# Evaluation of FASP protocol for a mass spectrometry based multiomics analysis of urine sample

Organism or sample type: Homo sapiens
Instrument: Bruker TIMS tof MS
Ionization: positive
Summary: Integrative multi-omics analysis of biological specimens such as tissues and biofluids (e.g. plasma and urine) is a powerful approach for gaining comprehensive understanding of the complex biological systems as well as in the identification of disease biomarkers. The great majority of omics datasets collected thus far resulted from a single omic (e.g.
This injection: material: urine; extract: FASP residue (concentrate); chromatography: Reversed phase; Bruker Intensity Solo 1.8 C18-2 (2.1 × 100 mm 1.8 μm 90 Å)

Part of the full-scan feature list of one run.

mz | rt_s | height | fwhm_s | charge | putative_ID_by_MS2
86.0960 | 99 | 2.9e4 | 6 | 1 |
217.1530 | 102 | 1.9e5 | 9 | 1 | C10H21N2O3+
84.0804 | 104 | 2.2e4 | 13 | - |
217.1279 | 105 | 1.4e5 | 9 | 1 |
278.1214 | 106 | 2.1e4 | 9 | 1 | C11H20NO7+
269.1225 | 107 | 1.2e5 | 8 | 1 | N-Acetyl-L-carnosine, C11H16N4O4 [M+H]+
85.0279 | 107 | 4.0e4 | 7 | - |
156.0756 | 107 | 1.4e4 | 7 | 1 | C6H10N3O2+
204.1215 | 107 | 1.7e5 | 9 | 1 | Acetylcarnitine, C9H18NO4 [M]+
60.0804 | 107 | 2.0e4 | 8 | - |
256.1021 | 112 | 1.2e4 | 13 | - |
267.0568 | 113 | 2.8e4 | 14 | 1 |
245.0750 | 113 | 3.8e4 | 14 | 1 | C9H13N2O6+
155.0440 | 115 | 1.5e4 | 12 | 1 | C6H7N2O3+
179.0438 | 115 | 1.3e4 | 11 | - |
209.0542 | 115 | 5.9e4 | 14 | 1 | C9H9N2O4+
191.0437 | 116 | 1.5e4 | 13 | - |
344.1426 | 118 | 2.1e4 | 19 | 1 |
142.0851 | 118 | 1.5e4 | 21 | - | C7H12NO2+
261.1426 | 118 | 1.9e4 | 19 | - | C11H21N2O5+
181.0706 | 127 | 2.7e4 | 17 | - | C7H9N4O2+
199.0811 | 127 | 1.5e4 | 16 | 1 |
188.1014 | 128 | 1.8e4 | 11 | 1 | C7H14N3O3+
247.1374 | 128 | 1.2e4 | 4 | 1 |
286.1376 | 129 | 7.6e4 | 4 | 1 |
96.0437 | 129 | 1.5e4 | 5 | 1 | C5H6NO+
229.1528 | 129 | 7.4e5 | 6 | 1 | C11H21N2O3+
70.0647 | 129 | 3.1e4 | 6 | 1 |
126.0651 | 129 | 1.6e4 | 4 | - |
230.1230 | 129 | 1.6e4 | 4 | 1 |
229.5804 | 129 | 1.2e4 | 5 | - |
84.0803 | 129 | 1.2e4 | 6 | - | C5H10N+
247.1271 | 131 | 1.4e4 | 4 | 1 |
282.1173 | 132 | 2.2e5 | 5 | 1 |
150.0762 | 132 | 7.4e4 | 5 | 1 | C6H8N5+
215.1374 | 132 | 1.3e4 | 22 | - |
302.0846 | 133 | 4.0e4 | 5 | 1 |
126.0539 | 133 | 1.2e4 | 6 | 1 |
61.0392 | 133 | 3.1e4 | 10 | - |
220.1176 | 133 | 2.1e4 | 5 | 1 |
72.0803 | 133 | 1.7e4 | 13 | 1 |
68.9967 | 133 | 1.6e4 | 13 | - |
169.0342 | 134 | 1.6e5 | 10 | 1 | C5H5N4O3+
341.0444 | 134 | 1.9e4 | 8 | 1 |
283.1380 | 134 | 1.2e4 | 6 | 1 |
210.0592 | 135 | 3.5e4 | 11 | 1 |
215.0145 | 135 | 3.3e4 | 20 | - |
361.0596 | 135 | 2.7e4 | 8 | 1 |
262.1264 | 139 | 7.3e4 | 8 | 1 | CAR 4:1;O2, C11H19NO6 [M+H]+
130.0487 | 139 | 3.4e4 | 13 | - | C5H8NO3+
166.0710 | 139 | 2.4e4 | 7 | 1 | C6H8N5O+
137.0446 | 143 | 1.9e4 | 9 | 1 |
346.1217 | 145 | 4.8e4 | 10 | 1 |
235.1172 | 150 | 1.8e4 | 13 | 1 | C11H14N4O2 [M+H]+
220.1181 | 152 | 1.3e4 | 16 | 1 |
231.1434 | 154 | 3.4e4 | 16 | 1 |
202.1171 | 163 | 4.0e4 | 49 | - | C8H16N3O3+
218.1120 | 164 | 1.2e4 | 19 | - |
469.1023 | 164 | 5.2e4 | 20 | 1 |
262.1266 | 170 | 1.4e4 | 20 | 1 | CAR 4:1;O2, C11H19NO6 [M+H]+
182.0798 | 186 | 3.6e4 | 19 | 1 | C9H12NO3+
204.1327 | 186 | 1.9e4 | 18 | - |
288.1168 | 190 | 1.5e4 | 25 | - | C11H18N3O6+
274.1012 | 197 | 1.6e4 | 46 | 1 |
271.1380 | 198 | 1.2e4 | 17 | - |
240.1073 | 199 | 2.2e4 | 16 | - |
256.0909 | 199 | 1.4e4 | 20 | 1 | C10H14N3O5+
304.0640 | 206 | 2.9e4 | 22 | 1 | C11H14NO9+
344.0561 | 206 | 2.0e4 | 22 | - | C11H15NNaO10+
286.0536 | 206 | 1.8e4 | 21 | 1 |
276.0693 | 206 | 2.0e4 | 21 | 1 |
322.0744 | 207 | 5.6e4 | 24 | 1 | C11H16NO10+
258.0588 | 207 | 1.5e4 | 23 | 1 |
324.0691 | 211 | 1.3e4 | 25 | - |
300.1530 | 212 | 5.1e4 | 15 | - |
358.1580 | 217 | 3.6e4 | 19 | 1 |
241.1528 | 220 | 5.7e4 | 102 | 1 | C12H21N2O3+
218.1369 | 228 | 3.8e4 | 18 | 1 | C10H20NO4+
527.5641 | 249 | 1.5e4 | 13 | 3 |
420.1214 | 251 | 1.8e4 | 24 | - |
245.1588 | 253 | 2.6e4 | 20 | 1 | C10H21N4O3+
216.0308 | 257 | 2.9e4 | 29 | 1 |
262.0358 | 260 | 5.7e4 | 32 | - | C9H12NO6S+
276.1418 | 264 | 1.5e5 | 10 | 1 |
221.0902 | 264 | 1.8e4 | 20 | 1 | C11H13N2O3+
203.0798 | 264 | 1.7e4 | 15 | - | C11H11N2O2+
489.8904 | 266 | 1.9e4 | 3 | 3 |
300.1053 | 268 | 7.6e4 | 8 | 1 | C13H18NO7+
260.1471 | 269 | 4.9e4 | 7 | 1 |
508.8970 | 270 | 2.7e4 | 3 | 3 |
535.2200 | 271 | 3.0e4 | 4 | 2 |
222.0776 | 271 | 1.8e4 | 6 | 1 |
471.7043 | 272 | 3.8e4 | 3 | 2 |
471.9549 | 272 | 3.6e4 | 3 | - |
628.6032 | 272 | 2.5e4 | 4 | 3 |
607.5999 | 274 | 2.2e4 | 3 | 3 |
268.1017 | 274 | 4.0e4 | 5 | 1 | Adenosine, C10H13N5O4 [M+H]+
546.5792 | 276 | 6.1e4 | 3 | 3 |
819.3649 | 276 | 1.2e4 | 4 | 2 |
567.7582 | 277 | 2.4e4 | 4 | 1 |
567.5077 | 277 | 2.1e4 | 4 | 2 |
292.1002 | 278 | 1.4e4 | 10 | 1 |
262.1627 | 278 | 1.7e5 | 6 | 1 | CAR 5:0;O, C12H23NO5 [M+H]+
315.1748 | 278 | 2.1e4 | 4 | 1 |
580.2572 | 279 | 1.5e4 | 4 | 3 |
321.0789 | 279 | 1.5e4 | 15 | 1 | C12H17O10+
145.0482 | 280 | 2.6e4 | 14 | 1 | C6H9O4+
542.2435 | 280 | 1.9e4 | 4 | 3 |
286.1260 | 281 | 2.6e5 | 5 | 1 | C13H20NO6+
696.3113 | 281 | 1.7e4 | 3 | 3 |
522.4856 | 281 | 1.3e4 | 3 | 2 |
153.0645 | 283 | 3.0e4 | 7 | 1 | C7H8N2O2 [M+H]+
70.0647 | 283 | 2.6e4 | 7 | 1 |
239.0983 | 283 | 2.5e4 | 6 | 1 |
217.1164 | 283 | 2.4e4 | 6 | 1 | C9H17N2O4+
307.1198 | 283 | 1.4e4 | 5 | 1 | C14H19N4O2S+
233.1112 | 283 | 1.2e4 | 7 | 1 | C9H17N2O5+
137.0445 | 284 | 1.2e4 | 5 | 1 |
320.1678 | 285 | 2.1e4 | 5 | 1 |
290.1322 | 286 | 6.7e4 | 8 | 1 | C11H20N3O6+
230.1367 | 286 | 1.7e4 | 6 | 1 | CAR 4:1, C11H19NO4 [M+H]+
72.0803 | 286 | 1.3e4 | 7 | - |
330.0568 | 286 | 4.5e4 | 5 | 1 |
254.1588 | 287 | 1.2e5 | 5 | 1 |
269.1473 | 287 | 1.8e4 | 6 | 1 |
257.1110 | 287 | 1.1e5 | 6 | 1 | C11H17N2O5+
183.0496 | 287 | 5.6e4 | 5 | 1 |
272.1219 | 287 | 1.3e4 | 8 | - | C11H18N3O5+
410.1636 | 288 | 2.1e4 | 5 | 1 | C17H24N5O7+
750.6652 | 288 | 3.4e4 | 4 | 3 |
558.2472 | 288 | 2.2e4 | 4 | 2 |
326.0842 | 289 | 1.3e5 | 6 | 1 | C14H16NO8+
232.1272 | 289 | 2.5e4 | 5 | 1 |
215.1009 | 290 | 2.9e4 | 6 | 1 | C9H15N2O4+
375.1115 | 290 | 2.4e4 | 4 | 1 |
84.0803 | 290 | 2.4e4 | 5 | 1 | C5H10N+
288.1417 | 290 | 1.7e4 | 5 | 1 |
549.2418 | 290 | 3.6e4 | 5 | 2 |
174.1474 | 290 | 2.4e4 | 7 | 1 | C9H20NO2+
516.9843 | 290 | 1.5e4 | 5 | 2 |
517.2349 | 290 | 1.5e4 | 4 | - |
643.0865 | 291 | 1.7e4 | 4 | - |
643.2870 | 291 | 1.3e4 | 4 | - |
454.1783 | 291 | 1.3e4 | 5 | 1 |
314.1684 | 292 | 8.8e4 | 5 | 1 | C14H24N3O5+
547.8588 | 292 | 1.3e4 | 4 | 3 |
245.1475 | 293 | 2.4e4 | 12 | 1 | C11H21N2O4+
182.0657 | 293 | 3.6e4 | 5 | 1 |
173.1634 | 293 | 1.6e4 | 5 | 1 | C9H21N2O+
139.0489 | 294 | 5.9e4 | 4 | 1 | C6H7N2O2+
271.0902 | 294 | 9.8e4 | 5 | 1 | C11H15N2O6+
683.6447 | 296 | 2.7e4 | 5 | 3 |
512.9854 | 296 | 1.9e4 | 6 | 2 |
513.2363 | 296 | 1.8e4 | 6 | - |
276.1418 | 296 | 5.3e4 | 5 | 1 |
167.0548 | 297 | 1.5e5 | 5 | 1 | C6H7N4O2+
124.0493 | 297 | 2.2e4 | 5 | 1 | C5H6N3O+
693.9758 | 297 | 1.6e4 | 4 | 3 |
384.1846 | 297 | 2.3e4 | 6 | 1 |
789.3362 | 297 | 1.9e4 | 5 | 2 |
183.0497 | 299 | 7.6e4 | 4 | 1 |
456.7207 | 300 | 1.2e4 | 5 | 2 |
247.1268 | 301 | 9.9e4 | 6 | 1 |
285.0806 | 301 | 1.9e4 | 5 | 1 |
153.0393 | 301 | 1.8e4 | 4 | 1 | C5H5N4O2+
743.3333 | 301 | 1.6e4 | 4 | 3 |
724.3264 | 301 | 4.5e4 | 4 | 3 |
72.0803 | 301 | 1.9e4 | 6 | 1 |
118.0852 | 301 | 1.9e4 | 5 | 1 | C5H12NO2+
326.1431 | 302 | 7.5e4 | 4 | 1 |
194.1019 | 302 | 6.5e4 | 4 | 1 |
166.0708 | 303 | 1.2e5 | 4 | 1 |
298.1120 | 303 | 7.1e4 | 4 | 1 |
256.1159 | 303 | 5.2e4 | 5 | 1 |
217.1164 | 304 | 1.5e4 | 5 | 1 | C9H17N2O4+
367.1466 | 305 | 3.1e5 | 6 | 1 |
167.0548 | 305 | 5.5e4 | 5 | 1 |
247.1056 | 305 | 1.6e4 | 6 | 1 |
413.1201 | 305 | 1.5e5 | 4 | 1 | C15H21N6O6S+
521.1320 | 305 | 1.2e4 | 4 | 1 |
120.0796 | 307 | 5.2e4 | 6 | 1 | C8H10N+
166.0850 | 307 | 4.0e4 | 6 | 1 |
103.0534 | 307 | 2.2e4 | 5 | 1 | C8H7+
53.0382 | 307 | 1.8e4 | 6 | - |
77.0380 | 307 | 1.5e4 | 5 | - |
51.0225 | 307 | 1.4e4 | 5 | - |
197.0651 | 307 | 1.3e4 | 5 | 1 | C7H9N4O3+
50.0148 | 307 | 1.3e4 | 5 | - |
241.0910 | 307 | 1.3e4 | 5 | 1 | C9H13N4O4+
718.2758 | 307 | 1.2e4 | 5 | 2 |
224.0645 | 307 | 1.7e4 | 5 | 1 |
338.0842 | 307 | 1.6e4 | 5 | 1 |
735.9980 | 308 | 1.5e4 | 5 | 3 |
434.1406 | 308 | 1.2e4 | 4 | 1 |
250.0913 | 308 | 3.0e4 | 5 | - |
297.1054 | 308 | 2.6e4 | 5 | - |
661.7959 | 308 | 2.2e4 | 5 | 2 |
151.0600 | 309 | 9.7e4 | 5 | - | C6H7N4O+
283.1012 | 309 | 5.5e4 | 5 | 1 | 1-Methylinosine, C11H14N4O5 [M+H]+
199.1061 | 309 | 1.7e4 | 5 | 1 | C9H15N2O3+
152.0563 | 309 | 1.2e4 | 4 | - |
295.0834 | 309 | 1.9e4 | 4 | 1 |
626.2779 | 310 | 5.6e4 | 5 | 2 |
726.8271 | 312 | 3.8e4 | 5 | 2 |
288.1206 | 312 | 1.7e4 | 5 | 1 |
110.0339 | 312 | 1.2e4 | 6 | - | C4H4N3O+
167.0549 | 312 | 5.9e4 | 5 | 1 | C6H7N4O2+
533.2343 | 313 | 1.9e4 | 4 | 1 |
316.0933 | 313 | 1.4e4 | 5 | 1 |
245.0936 | 313 | 1.3e4 | 5 | 1 |
211.0697 | 314 | 4.8e4 | 5 | 1 | C9H11N2O4+
290.1573 | 315 | 1.8e5 | 5 | 1 |
396.1467 | 315 | 2.2e4 | 5 | 1 |
220.1162 | 315 | 1.3e4 | 5 | 1 |
372.1732 | 315 | 1.4e5 | 5 | 1 |
196.1429 | 315 | 3.2e4 | 5 | 1 |
297.1055 | 315 | 2.2e4 | 5 | - |
127.0378 | 316 | 1.9e4 | 6 | 1 |
354.1264 | 316 | 1.9e4 | 5 | 1 |
303.0683 | 317 | 2.3e4 | 6 | 1 | C12H15O9+
154.0596 | 319 | 4.6e4 | 5 | 1 |
286.1008 | 319 | 2.1e4 | 5 | 1 |
232.1522 | 320 | 6.4e5 | 6 | 1 | CAR 4:0, C11H21NO4 [M+H]+
85.0278 | 320 | 9.0e4 | 5 | - | C4H5O2+
173.0792 | 320 | 5.1e4 | 5 | - | C8H13O4+
60.0803 | 320 | 2.7e4 | 5 | 1 |
720.3342 | 321 | 1.6e4 | 5 | 2 |
137.0584 | 321 | 1.2e4 | 6 | - |
302.1570 | 322 | 8.3e4 | 6 | 1 | CAR 7:2;O2, C14H23NO6 [M+H]+
486.2514 | 322 | 3.0e4 | 3 | 1 |
297.1418 | 322 | 1.2e4 | 5 | 1 | C14H21N2O5+
340.0995 | 323 | 4.2e4 | 5 | 1 |
386.1888 | 323 | 1.7e4 | 5 | 1 |
251.0751 | 324 | 1.3e4 | 5 | 1 | C10H11N4O4+
137.0445 | 324 | 1.2e4 | 5 | - |
609.7729 | 325 | 1.2e4 | 5 | 2 |
279.1314 | 326 | 5.2e4 | 7 | 1 |
227.1006 | 326 | 4.5e4 | 5 | 1 | C10H15N2O4+
418.1683 | 326 | 1.9e4 | 4 | 1 |
70.0645 | 326 | 1.8e4 | 6 | - |
180.0862 | 328 | 2.8e5 | 5 | 1 |
312.1273 | 328 | 1.7e5 | 5 | 1 | N2,N2-Dimethylguanosine, C12H17N5O5 [M+H]+
248.0928 | 328 | 5.4e4 | 4 | 1 | C10H18NO4S+
197.0651 | 328 | 2.7e4 | 5 | 1 | C7H9N4O3+
707.5681 | 328 | 3.7e4 | 5 | 2 |
231.0665 | 328 | 3.5e4 | 4 | 1 |
707.3177 | 328 | 3.0e4 | 5 | 2 |
220.1159 | 330 | 2.7e4 | 6 | 1 | C9H18NO5+
384.1112 | 331 | 2.1e5 | 5 | 1 | S-N6-succinyladenosine, C14H17N5O8 [M+H]+
328.1835 | 331 | 1.1e5 | 4 | 1 |
252.0704 | 331 | 2.4e4 | 5 | 1 | C9H10N5O4+
357.1006 | 331 | 4.2e4 | 5 | 1 |
327.1521 | 332 | 2.2e4 | 4 | 1 |
302.1933 | 332 | 1.3e4 | 5 | 1 | CAR 8:1;O, C15H27NO5 [M+H]+
296.1326 | 334 | 1.3e4 | 4 | - | C12H18N5O4+
181.0703 | 335 | 1.4e5 | 5 | 1 |
138.0648 | 335 | 1.2e4 | 5 | 1 | C6H8N3O+
192.0249 | 335 | 2.2e4 | 6 | 1 |
271.1263 | 336 | 1.7e4 | 5 | - |
148.1106 | 336 | 4.0e4 | 4 | 1 | C10H14N+
253.1160 | 336 | 2.5e4 | 5 | 1 |
170.0432 | 336 | 2.4e4 | 7 | - |
213.1214 | 337 | 2.4e4 | 6 | 1 |
95.0119 | 337 | 1.3e4 | 7 | - | C5H3O2+
281.1105 | 337 | 8.7e4 | 6 | 1 | C13H17N2O5+
274.1160 | 337 | 5.4e4 | 5 | 1 |
175.1213 | 337 | 5.3e4 | 4 | 1 | C11H15N2+
237.1212 | 337 | 4.9e4 | 4 | 1 |
255.1316 | 337 | 4.5e4 | 4 | 1 | C12H19N2O4+
130.0486 | 337 | 2.4e4 | 6 | 1 | C5H8NO3+
303.0923 | 337 | 1.7e4 | 6 | - | C13H16N2NaO5+
264.0842 | 337 | 1.3e4 | 6 | 1 |
219.1108 | 337 | 1.2e4 | 4 | - |
276.1779 | 338 | 4.8e4 | 4 | 1 | CAR 6:0;O, C13H25NO5 [M+H]+
247.1266 | 340 | 1.1e5 | 6 | 1 | C10H19N2O5+
201.1216 | 340 | 3.0e4 | 6 | 1 |
207.1086 | 341 | 4.4e4 | 6 | 1 |
126.0900 | 341 | 3.3e4 | 6 | - | C7H12NO+
185.1268 | 341 | 4.5e4 | 6 | 1 | C9H17N2O2+
362.1525 | 341 | 1.5e4 | 7 | 1 |
70.0646 | 342 | 2.3e4 | 5 | 1 |
279.6836 | 343 | 5.9e4 | 5 | 2 |
875.3532 | 343 | 8.3e4 | 5 | 1 |
129.0533 | 343 | 5.3e4 | 6 | - |
296.1465 | 344 | 1.2e5 | 4 | 1 | C15H22NO5+
274.0896 | 344 | 5.2e4 | 5 | 1 |
292.1000 | 344 | 4.6e4 | 5 | 1 |
422.2094 | 344 | 4.6e4 | 5 | 1 |
584.2609 | 344 | 3.6e4 | 5 | 1 |
305.0839 | 344 | 3.4e4 | 6 | 1 |
327.0656 | 344 | 1.8e4 | 6 | - |
304.1726 | 344 | 8.3e4 | 7 | 1 | CAR 7:1;O2, C14H25NO6 [M+H]+
314.1570 | 346 | 2.3e4 | 4 | 1 |
290.1574 | 346 | 1.9e4 | 4 | 1 | CAR 6:1;O2, C13H23NO6 [M+H]+
331.2198 | 346 | 1.5e4 | 4 | 1 |
816.8509 | 347 | 6.9e4 | 5 | 2 |
256.1271 | 347 | 1.7e4 | 4 | 1 |
197.0651 | 347 | 8.3e4 | 5 | 1 | C7H9N4O3+
276.1780 | 347 | 1.7e4 | 4 | 1 | CAR 6:0;O, C13H25NO5 [M+H]+
298.0942 | 347 | 1.7e4 | 4 | 1 | C11H16N5O3S+
393.2197 | 348 | 3.6e4 | 6 | 1 |
356.1309 | 348 | 1.5e4 | 5 | 1 | C16H22NO8+
180.1004 | 348 | 1.4e4 | 5 | - |
302.1934 | 348 | 1.3e4 | 5 | 1 |
196.0587 | 349 | 2.0e4 | 5 | - |
324.1887 | 350 | 1.7e4 | 5 | 1 |
328.7049 | 350 | 1.4e4 | 4 | 2 |
254.1002 | 350 | 1.3e4 | 5 | - | C12H16NO5+
261.1287 | 350 | 1.8e4 | 4 | - |
239.1469 | 351 | 1.4e4 | 5 | 1 |
304.1475 | 351 | 5.8e4 | 6 | 1 | C12H22N3O6+
72.0802 | 351 | 1.5e4 | 5 | - |
281.1471 | 351 | 1.4e4 | 4 | 1 |
286.1372 | 352 | 1.5e4 | 5 | 1 |
338.0839 | 352 | 3.4e4 | 6 | 1 |
247.1266 | 353 | 7.9e4 | 6 | 1 | C10H19N2O5+
132.1006 | 353 | 1.6e4 | 5 | 1 |
86.0958 | 353 | 1.5e4 | 7 | 1 | C5H12N+
522.2908 | 353 | 1.5e4 | 4 | 2 |
261.1421 | 354 | 6.0e4 | 5 | 1 |
296.1464 | 354 | 3.3e4 | 5 | 1 |
201.1216 | 354 | 2.3e4 | 5 | 1 |
316.1726 | 354 | 3.5e4 | 4 | 1 | CAR 8:2;O2, C15H25NO6 [M+H]+
188.0688 | 356 | 2.0e5 | 5 | 1 |
146.0585 | 356 | 6.3e4 | 4 | 1 | C9H8NO+
118.0638 | 356 | 3.8e4 | 6 | 1 | C8H8N+
144.0792 | 356 | 2.9e4 | 4 | 1 |
115.0531 | 356 | 2.0e4 | 4 | 1 | C9H7+
443.1607 | 356 | 1.8e4 | 4 | 2 |
143.0713 | 356 | 1.3e4 | 4 | - |
117.0561 | 356 | 1.3e4 | 6 | - |
205.0952 | 356 | 1.4e5 | 5 | 1 | C11H13N2O2+
91.0534 | 356 | 3.6e4 | 5 | 1 | C7H7+
89.0379 | 356 | 2.2e4 | 5 | - |
530.1719 | 357 | 3.5e4 | 4 | 1 |
281.1104 | 357 | 2.6e4 | 5 | - |
65.0380 | 357 | 1.4e4 | 4 | - |
304.1727 | 357 | 1.4e4 | 5 | 1 |
85.0278 | 357 | 1.3e4 | 4 | - |
244.1520 | 357 | 1.2e5 | 5 | 1 | CAR 5:1, C12H21NO4 [M+H]+
302.1934 | 357 | 1.5e4 | 4 | 1 | CAR 8:1;O, C15H27NO5 [M+H]+
458.5725 | 358 | 1.8e4 | 5 | 3 |
185.0792 | 358 | 1.7e4 | 5 | 1 |
762.8624 | 359 | 2.1e4 | 5 | 2 |
330.0789 | 359 | 1.8e4 | 5 | 1 | C13H16NO9+
181.0703 | 359 | 7.7e4 | 5 | 1 |
150.0535 | 360 | 3.9e4 | 10 | - |
326.0840 | 360 | 3.9e4 | 5 | 1 |
348.0658 | 360 | 2.6e4 | 10 | 1 |
288.1779 | 360 | 3.5e4 | 9 | 1 |
132.0430 | 360 | 2.5e4 | 10 | 1 |
195.0747 | 360 | 2.0e4 | 6 | 1 | C9H11N2O3+
326.0345 | 361 | 3.6e4 | 5 | 1 |
257.1837 | 361 | 1.8e4 | 4 | 1 |
332.1785 | 361 | 1.3e4 | 5 | 1 | C14H26N3O6+
507.6817 | 362 | 2.0e4 | 4 | 2 |
301.1367 | 362 | 1.2e4 | 6 | - |
413.1378 | 363 | 1.4e5 | 5 | 1 | N6-Threonylcarbamoyladenosine, C15H20N6O8 [M+H]+
261.1422 | 363 | 1.5e4 | 5 | - | C11H21N2O5+
281.0967 | 364 | 1.3e5 | 5 | 1 |
928.4037 | 364 | 1.5e4 | 4 | 2 |
255.1318 | 365 | 1.3e4 | 6 | 1 | C12H19N2O4+
354.1515 | 365 | 3.8e4 | 5 | 1 | C17H24NO7+
196.0587 | 368 | 3.6e4 | 6 | 1 | C9H10NO4+
281.1105 | 368 | 4.5e4 | 5 | - | C13H17N2O5+
316.1725 | 368 | 2.0e4 | 5 | 1 | CAR 8:2;O2, C15H25NO6 [M+H]+
346.2193 | 368 | 1.6e4 | 5 | 1 | CAR 10:1;O2, C17H31NO6 [M+H]+
342.0838 | 368 | 1.2e4 | 6 | - |
211.0807 | 369 | 1.3e4 | 5 | 1 |
340.0998 | 369 | 4.2e4 | 6 | 1 | C15H18NO8+
386.1889 | 369 | 1.5e4 | 5 | 1 |
246.1677 | 370 | 3.2e5 | 5 | 1 |
85.0278 | 370 | 2.3e4 | 5 | 1 | C4H5O2+
187.0948 | 370 | 2.1e4 | 5 | 1 | C9H15O4+
121.0273 | 370 | 1.3e4 | 6 | - |
283.1726 | 370 | 6.9e4 | 5 | 1 | C12H26O7 [M+H]+
305.1543 | 370 | 4.8e4 | 5 | 1 |
1073.9504 | 370 | 1.9e4 | 5 | 2 |
211.0559 | 372 | 3.5e4 | 6 | 1 |
151.0375 | 375 | 1.2e5 | 6 | 1 |
226.0690 | 375 | 9.8e4 | 6 | 1 | C10H12NO5+
248.0508 | 375 | 2.5e4 | 5 | 1 |
338.1319 | 375 | 2.0e4 | 5 | 1 |
329.2042 | 375 | 7.3e4 | 5 | 1 |
281.1108 | 376 | 6.1e4 | 5 | 1 | C13H17N2O5+
197.1268 | 376 | 1.2e4 | 5 | 1 | C10H17N2O2+
192.1035 | 377 | 2.4e4 | 5 | 1 |
201.1582 | 377 | 1.4e4 | 5 | 1 |
381.1842 | 379 | 3.3e4 | 6 | 1 |
318.1883 | 380 | 9.6e4 | 5 | 1 | C15H28NO6+
326.0843 | 381 | 1.3e4 | 6 | 1 | C14H16NO8+
295.1262 | 382 | 2.5e4 | 5 | 1 |
311.0667 | 384 | 2.5e4 | 6 | 1 |
78.0332 | 384 | 2.5e4 | 6 | 1 |
333.1126 | 384 | 1.3e4 | 5 | - |
340.1725 | 385 | 2.2e4 | 5 | 1 |
181.0591 | 385 | 1.5e4 | 7 | - |
197.1267 | 386 | 1.3e4 | 6 | 1 |
266.1363 | 386 | 1.1e5 | 5 | 1 | C14H20NO4+
60.0803 | 386 | 6.5e4 | 6 | - |
